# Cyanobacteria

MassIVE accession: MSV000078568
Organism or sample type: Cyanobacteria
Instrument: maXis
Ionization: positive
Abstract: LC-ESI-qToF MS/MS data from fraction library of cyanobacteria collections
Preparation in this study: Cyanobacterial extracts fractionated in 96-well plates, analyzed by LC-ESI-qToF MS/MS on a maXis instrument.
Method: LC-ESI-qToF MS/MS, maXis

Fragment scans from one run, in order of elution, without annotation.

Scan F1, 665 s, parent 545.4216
- (184.893, 8)
- (240.025, 11)
- (242.925, 8)
- (270.983, 10)
- (273.179, 8)
- (294.207, 9)
- (309.888, 9)
- (341.202, 13)
- (363.160, 9)
- (407.844, 8)
- (413.300, 8)
- (415.362, 11)
- (446.281, 8)
- (449.402, 10)
- (510.832, 9)
- (526.998, 10)
- (543.405, 25)
- (545.417, 100)

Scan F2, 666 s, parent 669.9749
- (133.087, 10)
- (146.123, 9)
- (158.964, 17)
- (174.157, 10)
- (226.950, 66)
- (255.151, 9)
- (279.145, 11)
- (321.232, 10)
- (362.927, 26)
- (371.157, 9)
- (430.910, 22)
- (498.893, 10)
- (526.578, 9)
- (563.327, 9)
- (667.415, 14)
- (667.479, 11)
- (667.521, 13)
- (669.969, 100)

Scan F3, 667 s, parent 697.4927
- (109.100, 11)
- (158.964, 23)
- (182.071, 13)
- (215.126, 9)
- (226.950, 43)
- (288.922, 10)
- (294.937, 12)
- (311.294, 9)
- (313.304, 10)
- (352.801, 9)
- (422.953, 13)
- (432.299, 9)
- (494.568, 11)
- (495.294, 10)
- (689.915, 10)
- (695.005, 11)
- (695.511, 10)
- (697.485, 100)

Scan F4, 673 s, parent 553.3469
- (135.008, 3)
- (155.077, 3)
- (441.218, 9)
- (442.224, 5)
- (497.279, 100)
- (498.283, 32)
- (499.284, 5)
- (538.297, 5)
- (550.628, 5)
- (551.354, 10)
- (551.456, 4)
- (553.340, 7)

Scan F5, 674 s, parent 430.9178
- (95.018, 6)
- (158.963, 29)
- (163.033, 6)
- (173.100, 8)
- (226.907, 8)
- (226.952, 100)
- (228.957, 15)
- (293.200, 7)
- (294.932, 8)
- (317.150, 6)
- (320.871, 7)
- (362.978, 6)
- (383.333, 7)
- (415.265, 6)
- (428.313, 12)
- (428.435, 6)
- (429.281, 8)
- (429.325, 10)

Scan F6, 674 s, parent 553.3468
- (119.953, 6)
- (204.934, 6)
- (226.948, 9)
- (423.248, 6)
- (441.216, 17)
- (442.220, 22)
- (483.289, 7)
- (497.278, 100)
- (498.285, 45)
- (499.290, 8)
- (518.331, 7)
- (531.704, 7)
- (534.560, 14)
- (550.370, 7)
- (550.625, 14)
- (551.358, 19)
- (551.630, 9)
- (551.841, 6)

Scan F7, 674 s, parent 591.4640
- (158.963, 9)
- (184.891, 13)
- (252.875, 13)
- (321.243, 11)
- (339.246, 14)
- (340.257, 13)
- (385.159, 9)
- (388.855, 14)
- (422.883, 8)
- (441.211, 14)
- (456.841, 10)
- (497.276, 55)
- (498.280, 24)
- (588.544, 10)
- (589.400, 9)
- (589.525, 12)
- (589.742, 9)
- (591.459, 100)

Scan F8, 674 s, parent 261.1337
- (119.097, 8)
- (130.080, 10)
- (133.958, 7)
- (153.034, 9)
- (164.092, 8)
- (188.981, 7)
- (190.905, 6)
- (219.153, 8)
- (258.896, 6)
- (259.115, 7)
- (259.286, 5)
- (261.131, 100)

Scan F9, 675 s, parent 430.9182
- (91.981, 5)
- (158.966, 15)
- (164.975, 5)
- (184.884, 4)
- (226.951, 100)
- (227.243, 4)
- (227.938, 4)
- (227.997, 5)
- (263.119, 4)
- (309.268, 4)
- (316.916, 6)
- (320.872, 5)
- (329.241, 4)
- (362.925, 4)
- (387.976, 4)
- (428.248, 6)
- (429.259, 4)
- (429.314, 11)

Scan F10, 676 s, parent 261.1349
- (187.062, 62)
- (220.129, 66)
- (259.115, 71)
- (259.277, 100)

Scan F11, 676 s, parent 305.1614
- (91.060, 11)
- (172.984, 8)
- (232.988, 7)
- (235.135, 6)
- (238.907, 6)
- (301.280, 7)
- (303.100, 6)
- (303.141, 7)
- (305.161, 100)

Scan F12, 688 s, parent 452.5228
- (158.958, 3)
- (226.951, 3)
- (230.253, 3)
- (242.284, 4)
- (243.276, 3)
- (256.262, 3)
- (259.034, 3)
- (381.286, 3)
- (385.171, 3)
- (413.207, 3)
- (413.254, 4)
- (414.274, 3)
- (436.705, 3)
- (445.941, 3)
- (449.361, 5)
- (450.458, 3)
- (450.500, 3)
- (452.519, 100)

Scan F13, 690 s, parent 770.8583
- (158.965, 12)
- (226.953, 100)
- (247.153, 7)
- (265.967, 8)
- (359.261, 7)
- (362.926, 24)
- (429.334, 6)
- (430.918, 22)
- (441.280, 6)
- (498.897, 32)
- (499.910, 13)
- (566.894, 21)
- (567.898, 10)
- (568.879, 6)
- (634.873, 12)
- (738.976, 7)
- (767.480, 7)
- (770.849, 9)

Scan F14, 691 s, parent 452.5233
- (158.968, 9)
- (200.238, 7)
- (226.948, 7)
- (226.982, 5)
- (228.264, 4)
- (229.951, 4)
- (242.262, 5)
- (242.293, 6)
- (258.286, 5)
- (261.015, 4)
- (283.307, 4)
- (286.199, 6)
- (327.170, 4)
- (352.828, 4)
- (428.143, 4)
- (449.445, 5)
- (449.478, 4)
- (452.519, 100)

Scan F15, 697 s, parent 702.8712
- (158.965, 32)
- (226.951, 67)
- (227.207, 9)
- (228.956, 14)
- (362.926, 42)
- (430.915, 100)
- (431.920, 12)
- (498.902, 30)
- (499.895, 12)
- (566.886, 15)
- (602.536, 9)
- (633.430, 11)
- (698.483, 20)
- (698.989, 51)
- (699.393, 8)
- (699.489, 33)
- (699.989, 28)
- (700.999, 10)

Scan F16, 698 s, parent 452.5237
- (184.894, 3)
- (187.038, 10)
- (188.042, 5)
- (214.263, 4)
- (256.310, 4)
- (259.022, 6)
- (315.126, 3)
- (318.882, 3)
- (346.061, 3)
- (351.013, 4)
- (393.223, 4)
- (395.923, 4)
- (413.268, 3)
- (449.379, 5)
- (450.179, 3)
- (450.474, 3)
- (450.960, 3)
- (452.521, 100)

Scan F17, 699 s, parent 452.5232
- (158.962, 3)
- (165.129, 3)
- (166.171, 3)
- (187.038, 7)
- (206.971, 3)
- (214.252, 3)
- (226.953, 4)
- (228.265, 3)
- (242.282, 3)
- (261.021, 3)
- (284.317, 3)
- (352.817, 4)
- (413.271, 5)
- (414.256, 3)
- (449.457, 3)
- (449.732, 3)
- (450.362, 3)
- (452.520, 100)

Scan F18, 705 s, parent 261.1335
- (121.102, 4)
- (136.109, 5)
- (178.990, 5)
- (179.988, 4)
- (185.107, 4)
- (200.145, 5)
- (233.897, 4)
- (251.748, 5)
- (258.279, 4)
- (259.022, 4)
- (259.110, 4)
- (259.145, 5)
- (259.280, 8)
- (261.130, 100)

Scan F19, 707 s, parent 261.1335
- (51.986, 5)
- (140.104, 7)
- (165.142, 7)
- (167.982, 5)
- (180.985, 6)
- (191.057, 6)
- (202.081, 6)
- (231.090, 6)
- (259.024, 10)
- (259.108, 4)
- (259.274, 7)
- (261.130, 100)

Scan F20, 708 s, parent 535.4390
- (90.978, 3)
- (243.936, 3)
- (254.283, 3)
- (256.261, 5)
- (268.298, 4)
- (284.294, 5)
- (327.364, 4)
- (441.940, 4)
- (453.784, 3)
- (472.807, 3)
- (492.542, 5)
- (494.523, 4)
- (532.556, 4)
- (533.377, 3)
- (533.446, 4)
- (533.544, 6)
- (533.844, 3)
- (535.433, 100)

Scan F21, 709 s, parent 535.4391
- (136.114, 2)
- (158.968, 2)
- (226.951, 3)
- (228.957, 2)
- (241.872, 2)
- (254.294, 2)
- (284.292, 3)
- (329.034, 2)
- (348.282, 2)
- (430.912, 2)
- (471.800, 2)
- (494.527, 2)
- (520.579, 3)
- (532.542, 3)
- (533.330, 2)
- (533.480, 2)
- (533.551, 2)
- (535.434, 100)

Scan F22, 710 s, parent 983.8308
- (169.899, 6)
- (200.954, 6)
- (226.951, 32)
- (227.961, 6)
- (283.351, 6)
- (294.944, 10)
- (343.868, 6)
- (362.934, 8)
- (430.918, 7)
- (481.418, 6)
- (501.367, 6)
- (503.408, 100)
- (504.411, 19)
- (505.405, 11)
- (522.588, 9)
- (537.301, 6)
- (634.877, 13)
- (651.865, 6)

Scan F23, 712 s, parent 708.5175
- (226.953, 10)
- (383.137, 7)
- (439.206, 20)
- (440.203, 10)
- (495.266, 92)
- (496.270, 40)
- (497.274, 7)
- (551.328, 51)
- (552.329, 25)
- (553.334, 5)
- (554.333, 5)
- (607.392, 17)
- (608.394, 7)
- (663.452, 74)
- (664.458, 27)
- (665.468, 8)
- (704.787, 5)
- (708.511, 100)

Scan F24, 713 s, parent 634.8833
- (121.056, 10)
- (158.967, 36)
- (159.961, 14)
- (226.952, 100)
- (230.247, 9)
- (291.128, 8)
- (294.932, 16)
- (301.229, 9)
- (362.927, 92)
- (419.273, 9)
- (430.918, 46)
- (497.280, 9)
- (536.443, 8)
- (550.991, 8)
- (588.495, 9)
- (593.522, 8)
- (631.493, 8)
- (632.859, 8)

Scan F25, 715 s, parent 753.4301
- (93.057, 7)
- (94.067, 6)
- (158.960, 6)
- (226.951, 15)
- (266.968, 6)
- (274.144, 6)
- (362.919, 11)
- (388.855, 6)
- (412.795, 8)
- (419.273, 7)
- (430.910, 7)
- (638.716, 6)
- (681.280, 8)
- (685.432, 100)
- (686.435, 42)
- (687.437, 16)
- (710.378, 10)
- (751.581, 9)

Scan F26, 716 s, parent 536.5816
- (217.941, 5)
- (227.958, 4)
- (284.295, 28)
- (285.295, 8)
- (326.357, 4)
- (352.796, 5)
- (367.081, 5)
- (369.166, 5)
- (404.923, 5)
- (453.781, 5)
- (465.809, 5)
- (469.220, 5)
- (471.790, 5)
- (477.288, 5)
- (494.524, 8)
- (533.465, 5)
- (533.823, 5)
- (536.576, 100)

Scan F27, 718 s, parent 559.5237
- (158.960, 9)
- (215.147, 8)
- (227.964, 8)
- (283.324, 8)
- (305.183, 9)
- (353.116, 8)
- (425.996, 9)
- (435.139, 8)
- (436.822, 8)
- (454.259, 9)
- (487.261, 8)
- (490.249, 8)
- (515.322, 8)
- (517.570, 11)
- (556.569, 8)
- (557.417, 9)
- (557.861, 10)
- (559.516, 100)

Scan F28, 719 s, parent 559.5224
- (216.920, 16)
- (271.904, 6)
- (277.180, 6)
- (347.194, 8)
- (353.094, 8)
- (356.261, 6)
- (507.145, 7)
- (516.509, 13)
- (517.508, 6)
- (517.542, 6)
- (526.313, 6)
- (529.830, 8)
- (555.808, 7)
- (556.457, 7)
- (556.493, 7)
- (557.469, 6)
- (557.644, 6)
- (559.516, 100)

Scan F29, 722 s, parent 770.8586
- (108.079, 17)
- (158.967, 53)
- (226.949, 100)
- (227.956, 14)
- (258.126, 11)
- (268.965, 10)
- (362.923, 36)
- (430.916, 41)
- (441.267, 11)
- (498.902, 49)
- (566.892, 26)
- (566.994, 10)
- (568.891, 12)
- (570.416, 9)
- (593.823, 9)
- (634.881, 21)
- (641.445, 10)
- (702.855, 12)

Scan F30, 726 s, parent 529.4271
- (120.986, 9)
- (158.963, 10)
- (191.024, 9)
- (226.952, 40)
- (227.225, 11)
- (237.208, 8)
- (266.974, 7)
- (270.321, 8)
- (271.287, 8)
- (280.290, 7)
- (312.322, 16)
- (340.359, 10)
- (491.563, 8)
- (526.300, 8)
- (526.401, 9)
- (526.554, 29)
- (527.570, 19)
- (529.424, 100)
